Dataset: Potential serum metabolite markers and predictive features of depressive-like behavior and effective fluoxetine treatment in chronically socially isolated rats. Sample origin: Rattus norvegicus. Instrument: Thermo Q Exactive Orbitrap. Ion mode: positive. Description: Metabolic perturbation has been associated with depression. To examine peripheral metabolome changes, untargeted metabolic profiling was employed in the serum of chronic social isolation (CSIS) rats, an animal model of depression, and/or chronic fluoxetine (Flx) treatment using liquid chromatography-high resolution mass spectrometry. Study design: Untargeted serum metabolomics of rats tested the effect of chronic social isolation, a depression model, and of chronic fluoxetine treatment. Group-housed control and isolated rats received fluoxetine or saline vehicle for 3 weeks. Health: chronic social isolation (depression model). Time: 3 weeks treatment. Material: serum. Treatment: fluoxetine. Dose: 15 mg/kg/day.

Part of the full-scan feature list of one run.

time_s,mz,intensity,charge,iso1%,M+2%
343,209.138,3.8e4,-,-,-
343,105.953,3.2e4,-,-,-
343,83.074,2.8e4,-,-,-
343,556.329,2.5e4,-,-,-
343,344.227,2.2e4,-,-,-
347,182.154,8.7e5,1,11,-
347,480.277,1.8e5,1,27,-
347,516.298,1.8e5,1,31,-
347,106.588,7.2e4,-,-,-
347,137.046,6.1e4,-,-,-
347,809.444,5.5e4,-,-,-
347,294.227,2.9e4,-,-,-
347,99.063,2.0e4,-,-,-
350,210.076,1.5e6,1,9,-
350,191.077,1.5e6,-,-,-
350,533.324,8.5e5,1,32,-
350,414.357,7.4e5,1,26,-
350,213.059,4.0e5,-,-,-
350,412.341,3.6e5,1,24,-
350,310.129,1.4e5,1,35,-
350,350.120,1.2e5,-,-,-
350,498.287,1.1e5,1,27,-
350,337.162,5.1e4,-,-,-
350,538.280,4.0e4,-,-,-
350,177.105,3.9e4,-,-,-
350,134.027,3.7e4,-,-,-
350,462.266,3.0e4,-,-,-
350,103.063,2.5e4,-,-,-
353,88.039,7.5e5,-,-,-
353,338.165,6.8e5,1,9,-
353,422.325,5.1e5,1,23,-
353,127.050,4.8e5,-,-,-
353,102.128,4.1e5,-,-,-
353,67.042,2.2e5,-,-,-
353,85.027,1.5e5,-,-,-
353,208.096,1.2e5,-,-,-
353,384.310,1.1e5,-,-,-
353,158.154,9.2e4,-,-,-
353,85.026,6.1e4,-,-,-
353,162.091,5.8e4,-,-,-
